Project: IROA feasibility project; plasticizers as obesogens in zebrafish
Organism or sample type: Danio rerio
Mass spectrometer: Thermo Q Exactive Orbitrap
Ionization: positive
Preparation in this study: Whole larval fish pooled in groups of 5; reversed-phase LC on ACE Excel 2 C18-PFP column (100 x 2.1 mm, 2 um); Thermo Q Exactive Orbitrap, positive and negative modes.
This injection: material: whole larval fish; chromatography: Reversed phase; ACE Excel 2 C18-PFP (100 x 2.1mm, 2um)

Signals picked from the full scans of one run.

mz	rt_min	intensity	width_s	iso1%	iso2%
310.112	0.79	2.1e5	3	13	-
356.076	0.79	1.3e5	3	18	-
195.047	0.79	1.1e5	2	14	-
177.135	0.79	1.1e5	2	9	-
152.584	0.79	6.4e4	2	-	-
235.165	0.79	2.0e5	1	11	-
143.579	0.79	1.6e5	2	-	-
87.044	0.79	1.2e5	3	-	-
119.083	0.79	9.4e4	2	-	-
86.060	0.79	8.8e4	3	-	-
137.527	0.79	6.6e4	2	-	-
205.081	0.79	6.3e4	2	-	-
116.046	0.79	4.9e4	2	-	-
218.113	0.79	4.1e4	2	-	-
159.051	0.80	2.1e5	2	-	-
134.117	0.80	8.4e4	2	-	-
114.971	0.80	4.6e4	305	-	-
181.033	0.80	4.5e4	2	-	-
128.521	0.80	5.5e4	2	-	-
114.055	0.80	7.6e4	6	-	-
113.032	0.80	6.0e4	2	-	-
90.548	0.80	4.8e4	6	-	-
92.522	0.81	1.8e5	8	-	-
148.113	0.81	6.6e4	3	-	-
225.120	0.81	5.2e4	3	-	-
105.104	0.81	1.0e5	3	-	-
115.087	0.82	1.9e5	2	-	-
191.102	0.82	1.5e5	2	9	-
81.014	0.82	6.5e4	24	-	-
243.184	0.82	5.3e4	2	-	-
275.135	0.82	4.4e4	2	-	-
79.520	0.82	9.3e4	10	-	-
163.060	0.82	4.7e4	4	-	-
298.096	0.83	3.9e4	3	-	-
527.159	0.83	1.8e5	3	21	-
280.050	0.83	6.3e4	3	17	-
117.067	0.83	4.4e4	2	-	-
85.028	0.84	2.1e5	4	4	-
522.201	0.84	1.6e5	3	23	-
70.065	0.84	1.4e5	2	-	-
204.171	0.84	1.2e5	4	13	-
138.052	0.84	1.1e5	2	-	-
298.113	0.84	5.3e4	2	-	-
97.029	0.85	2.7e5	5	5	-
127.039	0.85	2.4e5	4	-	-
325.113	0.85	1.5e5	3	14	-
129.102	0.85	1.4e5	2	-	-
221.112	0.85	6.0e4	2	-	-
365.106	0.85	3.2e5	2	14	-
145.049	0.85	2.2e5	4	-	-
200.044	0.85	1.1e5	2	15	-
360.150	0.85	6.2e4	2	-	-
191.038	0.85	4.1e4	2	-	-
248.124	0.86	1.7e5	2	11	-
196.081	0.86	1.1e5	2	-	-
211.551	0.86	7.5e4	2	37	-
147.076	0.86	1.2e5	3	-	-
90.548	0.87	4.6e4	7	-	-
161.092	0.87	2.8e5	2	7	-
166.107	0.87	3.9e4	2	-	-
271.138	0.88	1.0e5	3	-	-
112.062	0.88	1.0e5	3	-	-
173.051	0.88	8.9e4	3	-	-
274.156	0.88	6.0e4	3	-	-
288.147	0.88	2.2e5	2	7	-
117.102	0.88	1.3e5	3	-	-
252.174	0.88	8.4e4	2	-	-
291.165	0.88	6.5e4	2	-	-
235.092	0.88	6.3e4	3	-	-
154.967	0.88	4.7e4	318	-	-
123.594	0.88	4.3e4	2	-	-
133.074	0.89	3.1e5	2	4	-
136.092	0.89	2.0e5	2	-	-
266.164	0.89	1.8e5	1	-	-
170.032	0.89	1.7e5	3	-	-
162.076	0.89	1.6e5	2	-	-
285.128	0.89	1.6e5	2	8	-
249.156	0.89	1.6e5	2	11	-
263.146	0.89	1.4e5	2	-	-
139.067	0.89	1.1e5	4	-	-
269.184	0.89	5.0e4	1	-	-
214.051	0.89	4.9e4	3	-	-
106.086	0.89	1.5e5	2	-	-
79.520	0.89	1.0e5	36	-	-
199.987	0.89	5.7e4	67	-	-
160.133	0.89	8.8e4	2	-	-
193.989	0.89	6.3e4	177	-	-
223.987	0.89	6.0e4	322	-	-
218.113	0.89	4.7e4	3	-	-
82.026	0.90	1.7e5	24	-	-
116.107	0.90	6.6e4	3	-	-
76.076	0.90	4.3e4	2	-	-
205.081	0.90	4.6e4	3	-	-
90.503	0.91	4.5e4	10	-	-
90.092	0.91	1.8e5	2	-	-
117.085	0.92	2.3e5	2	-	-
136.048	0.92	2.1e5	4	-	-
191.102	0.92	1.7e5	3	9	-
196.072	0.92	5.3e4	6	-	-
353.090	0.92	6.3e4	6	33	-
152.022	0.92	5.5e4	3	-	-
268.112	0.92	4.5e4	1	-	-
160.102	0.93	5.8e4	3	14	-
171.027	0.94	1.2e5	3	-	-
127.072	0.94	1.2e5	2	12	-
82.537	0.94	1.6e5	10	-	-
205.118	0.94	6.6e4	3	-	-
175.107	0.94	5.3e4	3	-	-
184.094	0.94	4.4e4	3	-	-
138.055	0.96	7.6e4	2	-	-
219.098	0.96	6.0e4	3	-	-
140.043	0.96	4.7e4	3	-	-
160.037	0.96	4.5e4	2	-	-
166.102	0.97	6.5e4	3	19	-
282.117	0.97	2.3e5	3	12	-
111.039	0.97	1.4e5	15	-	-
181.049	0.97	8.4e4	3	-	-
102.535	0.97	7.1e4	20	-	-
203.052	0.98	1.1e5	3	-	-
169.541	0.98	5.6e4	2	-	-
108.536	0.98	5.3e4	22	-	-
162.007	1.00	1.1e5	24	-	-
144.102	1.01	1.5e5	2	7	-
166.084	1.01	5.2e4	2	-	-
104.045	1.01	4.4e4	104	-	-
175.107	1.02	8.4e4	3	-	-
126.027	1.02	6.9e4	3	-	-
172.618	1.03	7.2e4	3	-	-
102.518	1.03	4.5e4	18	-	-
89.035	1.03	1.4e5	97	8	-
129.102	1.04	1.6e5	3	7	-
147.112	1.04	1.4e5	2	-	-
169.094	1.04	1.3e5	2	-	-
125.515	1.04	8.4e4	2	-	-
244.129	1.04	6.2e4	3	-	-
168.609	1.04	4.4e4	3	22	-
146.029	1.04	4.1e4	14	-	-
117.102	1.04	9.5e4	3	-	-
157.011	1.04	8.0e4	2	-	-
116.510	1.04	7.6e4	2	-	-
148.060	1.05	4.2e4	3	-	-
148.019	1.06	8.2e4	68	-	-
216.072	1.06	4.1e4	2	-	-
110.071	1.07	7.4e4	3	-	-
185.064	1.07	1.4e5	3	-	-
195.621	1.07	5.7e4	3	21	-
82.537	1.08	1.6e5	1	-	-
220.068	1.08	6.5e4	3	-	-
160.536	1.08	2.4e5	3	10	-
142.525	1.08	8.2e4	3	-	-
157.050	1.08	7.1e4	3	-	-
172.044	1.08	6.7e4	3	14	-
163.038	1.09	1.9e5	2	13	-
173.164	1.09	1.8e5	3	10	-
126.066	1.09	8.7e4	2	-	-
289.022	1.09	8.0e4	3	12	-
141.054	1.09	5.3e4	3	-	-
80.050	1.09	4.0e4	4	-	-
142.047	1.10	8.3e4	2	-	-
123.103	1.11	3.9e4	3	-	-
90.548	1.11	4.4e4	14	-	-
158.105	1.12	4.4e4	3	-	-
159.076	1.12	4.4e4	2	-	-
255.096	1.13	1.3e5	2	14	-
123.055	1.13	5.1e4	2	-	-
90.503	1.14	5.2e4	9	-	-
74.096	1.14	3.1e5	3	5	-
106.517	1.14	1.0e5	3	-	-
196.956	1.14	5.3e4	3	-	-
148.039	1.14	5.2e4	303	-	-
98.013	1.14	5.1e4	3	-	-
82.022	1.14	4.0e4	14	-	-
100.014	1.14	1.4e5	3	-	-
138.058	1.14	5.8e4	4	-	-
117.003	1.14	5.0e4	2	-	-
80.021	1.15	3.2e5	3	-	-
137.001	1.15	3.1e5	2	-	-
139.053	1.15	2.4e5	4	-	-
240.986	1.15	2.1e5	2	9	11
107.000	1.15	2.0e5	2	-	-
178.945	1.15	1.6e5	3	-	-
180.983	1.15	1.6e5	3	-	-
146.007	1.15	1.2e5	2	-	-
88.506	1.15	9.4e4	3	-	-
132.004	1.15	8.5e4	170	-	-
110.017	1.15	7.5e4	3	-	-
203.999	1.15	6.4e4	3	-	-
127.513	1.15	2.6e5	2	-	-
82.537	1.15	1.4e5	6	-	-
118.508	1.15	1.1e5	2	-	-
176.128	1.15	1.0e5	2	-	-
102.003	1.15	8.1e4	4	-	-
219.972	1.15	7.9e4	3	-	-
109.521	1.15	6.6e4	3	-	-
118.025	1.15	4.7e4	4	-	-
137.999	1.15	4.3e4	2	-	-
256.959	1.15	4.1e4	2	-	-
177.039	1.15	4.1e4	2	-	-
97.994	1.15	4.1e4	2	-	-
176.008	1.15	4.0e4	1	-	-
130.590	1.16	4.6e4	1	-	-
129.102	1.16	2.1e5	2	-	-
124.079	1.16	1.8e5	5	-	-
116.977	1.16	7.6e4	4	-	-
111.016	1.16	4.0e4	2	-	-
121.096	1.16	1.2e5	2	-	-
145.097	1.16	5.4e4	2	-	-
102.535	1.16	4.4e4	1	-	-
123.103	1.17	6.9e4	2	-	-
268.112	1.17	7.5e4	2	-	-
244.129	1.18	2.2e5	4	-	-
205.118	1.18	2.1e5	2	8	-
236.110	1.18	1.0e5	4	18	-
112.050	1.18	5.1e4	2	-	-
122.014	1.18	4.2e4	2	-	-
159.112	1.18	2.5e5	2	-	-
187.107	1.18	2.4e5	2	10	-
201.620	1.18	8.9e4	2	-	-
197.612	1.18	4.3e4	2	-	-
172.116	1.19	7.8e4	3	28	-
203.114	1.19	6.5e4	2	-	-
104.022	1.19	4.6e4	3	-	-
85.510	1.19	4.1e4	2	-	-
92.026	1.19	4.0e4	2	-	-
119.018	1.19	3.0e5	2	-	-
106.023	1.19	3.0e5	3	-	-
170.012	1.19	2.2e5	3	6	-
188.022	1.19	2.1e5	3	-	-
94.515	1.19	1.7e5	3	-	-
152.002	1.19	1.4e5	3	-	-
128.986	1.19	1.2e5	3	-	-
146.996	1.19	1.1e5	3	-	-
135.003	1.19	1.0e5	3	-	-
130.526	1.19	9.9e4	2	-	-
110.975	1.19	9.0e4	3	-	-
115.530	1.19	7.9e4	3	-	-
190.963	1.19	6.9e4	3	-	-
185.984	1.19	5.0e4	3	-	-
90.548	1.19	4.8e4	22	-	-
128.951	1.19	4.6e4	60	-	-
170.977	1.19	4.5e4	3	-	-
193.001	1.20	2.3e5	3	5	-
165.007	1.20	8.4e4	3	-	-
128.023	1.20	7.7e4	2	-	-
216.017	1.20	5.7e4	3	-	-
176.030	1.20	4.4e4	3	-	-
188.987	1.20	4.2e4	3	-	-
91.524	1.21	6.5e4	56	-	-
131.081	1.22	5.5e4	12	-	-
162.998	1.23	3.2e5	93	-	-
141.065	1.23	4.3e4	2	-	-
146.117	1.23	1.9e5	3	7	-
105.509	1.25	4.4e4	2	-	-
189.123	1.25	3.9e4	3	-	-
117.017	1.25	5.8e4	2	-	-
95.016	1.25	4.1e4	3	-	-
268.112	1.26	3.8e4	3	-	-
82.537	1.27	2.0e5	16	-	-
244.129	1.27	1.8e5	3	-	-
236.110	1.27	9.0e4	3	18	-
143.039	1.27	5.4e4	62	-	-
265.137	1.27	4.1e4	3	-	-
159.112	1.28	2.1e5	3	-	-
273.154	1.28	8.1e4	3	-	-
98.512	1.28	1.7e5	13	-	-
164.994	1.29	5.2e4	68	-	-
152.947	1.29	4.0e4	37	-	-
219.133	1.30	5.8e4	3	-	-
233.124	1.31	6.6e4	3	-	-
162.076	1.32	4.9e4	3	-	-
145.035	1.32	1.3e5	66	-	-
90.504	1.37	4.6e4	14	-	-
126.027	1.38	4.1e4	12	-	-
102.535	1.39	6.3e4	37	-	-
104.523	1.39	4.6e4	1	-	-
244.129	1.39	4.5e4	4	-	-
273.154	1.39	4.9e4	3	-	-
134.045	1.40	2.2e5	4	4	-
137.023	1.40	1.4e5	3	-	-
158.045	1.40	1.3e5	3	7	-
198.037	1.40	1.1e5	3	8	-
127.989	1.40	5.4e4	304	-	-
125.515	1.41	4.5e4	3	-	-
136.062	1.43	1.7e5	4	-	-
107.070	1.43	7.4e4	3	-	-
82.026	1.44	1.2e5	151	-	-
124.097	1.44	6.1e4	3	-	-
197.114	1.44	5.6e4	4	-	-
303.106	1.44	5.6e4	2	-	-
153.053	1.45	3.0e5	3	-	-
236.008	1.45	5.1e4	3	-	-
198.062	1.45	8.1e4	3	-	-
291.116	1.46	7.7e4	4	-	-
90.020	1.46	6.7e4	38	-	-
190.013	1.46	3.1e5	6	-	-
82.537	1.46	1.4e5	10	-	-
150.078	1.46	6.2e4	3	-	-
101.034	1.47	4.1e4	79	-	-
90.976	1.48	1.2e5	44	-	-
130.602	1.48	5.9e4	3	-	-
183.988	1.48	8.2e4	331	-	-
173.092	1.48	5.1e4	3	-	-
120.077	1.49	6.1e4	120	-	-
79.520	1.50	9.5e4	13	-	-
308.089	1.53	6.6e4	3	11	-
172.977	1.53	5.1e4	309	-	-
130.098	1.55	7.0e4	3	-	-
244.092	1.56	2.9e5	3	10	-
112.050	1.56	2.2e5	3	6	-
169.061	1.56	8.2e4	3	11	-
124.063	1.56	6.1e4	3	-	-
146.092	1.58	5.3e4	3	-	-
126.027	1.60	4.3e4	18	-	-
257.096	1.61	5.4e4	3	-	-
115.039	1.62	2.3e5	3	5	5
197.011	1.62	4.3e4	3	-	-
129.055	1.63	9.8e4	3	-	-
114.531	1.63	5.4e4	3	-	-
113.060	1.64	2.4e5	4	5	-
82.537	1.65	1.2e5	5	-	-
125.032	1.67	1.8e5	3	-	-
103.050	1.67	1.4e5	4	9	-
83.022	1.69	3.3e5	37	-	-
89.071	1.70	9.3e4	4	-	-
349.053	1.71	7.0e4	3	12	-
190.143	1.72	5.3e4	4	-	-
115.520	1.73	5.0e4	4	-	-
124.526	1.74	4.6e4	4	-	-
189.123	1.74	4.5e4	4	-	-
152.031	1.74	1.2e5	3	-	-
155.031	1.74	6.0e4	4	-	-
84.044	1.74	4.5e4	10	-	-
134.534	1.75	1.1e5	3	-	-
323.143	1.75	5.4e4	3	20	-
109.029	1.75	4.8e4	3	-	-
331.160	1.76	1.1e5	3	-	-
185.030	1.78	4.1e4	3	-	-
147.065	1.80	4.0e4	3	-	-
193.623	1.81	4.5e4	8	-	-
361.182	1.82	1.1e5	2	16	-
140.534	1.82	6.6e4	4	-	-
149.024	1.82	1.0e5	5	-	-
128.009	1.82	8.0e4	4	-	-
146.020	1.82	6.9e4	4	-	-
171.006	1.82	4.5e4	4	-	-
297.032	1.82	4.4e4	4	-	-
210.039	1.82	4.0e4	3	-	-
255.011	1.83	1.3e5	4	-	-
126.514	1.83	9.9e4	3	-	-
226.014	1.83	8.4e4	3	20	-
176.998	1.83	7.8e4	4	-	-
237.000	1.83	7.0e4	4	-	-
215.016	1.83	5.5e4	3	-	-
269.017	1.83	4.5e4	4	-	-
194.524	1.83	1.0e5	2	-	-
137.015	1.83	8.6e4	4	-	-
158.030	1.83	6.8e4	3	-	-
180.040	1.83	5.1e4	4	-	-
633.093	1.83	4.6e4	2	-	-
293.999	1.83	3.0e5	4	5	10
116.024	1.83	2.7e5	3	7	-
317.051	1.83	2.5e5	2	6	-
419.083	1.83	1.9e5	2	-	-
237.010	1.83	1.5e5	3	-	-
133.032	1.83	1.5e5	4	-	-
435.047	1.83	1.4e5	4	-	-
215.078	1.83	1.2e5	4	-	-
244.112	1.83	1.0e5	2	-	-
72.007	1.83	9.3e4	4	-	-
278.027	1.83	8.5e4	4	-	-
151.042	1.83	7.2e4	4	-	-
217.526	1.83	6.6e4	3	20	-
232.076	1.83	6.5e4	3	-	-
247.998	1.83	6.4e4	5	-	-
157.026	1.83	6.3e4	3	-	-
136.039	1.83	6.0e4	4	-	-
116.013	1.83	5.2e4	4	-	-
451.021	1.83	5.2e4	3	-	-
108.536	1.83	4.2e4	2	-	-
154.050	1.83	4.0e4	3	-	-
190.499	1.83	3.9e4	5	-	-
283.007	1.84	2.8e5	4	-	-
243.018	1.84	9.8e4	4	-	-
297.971	1.84	6.0e4	4	-	-
156.509	1.84	5.0e4	4	-	-
353.143	1.84	5.4e4	2	-	-
236.110	1.85	1.3e5	6	23	-
121.072	1.85	1.3e5	260	-	-
244.129	1.85	2.9e5	6	-	-
128.107	1.85	5.6e4	4	-	-
168.065	1.87	7.0e4	3	-	-
148.019	1.92	8.4e4	259	-	-
273.652	1.93	4.5e4	5	-	-
175.107	1.94	9.9e4	4	9	-
90.548	1.94	4.0e4	26	-	-
91.524	1.95	4.7e4	31	-	-
183.051	1.96	6.6e4	3	-	-
175.002	1.97	2.2e5	5	-	-
182.104	1.97	1.6e5	4	9	-
138.043	1.97	1.1e5	3	-	-
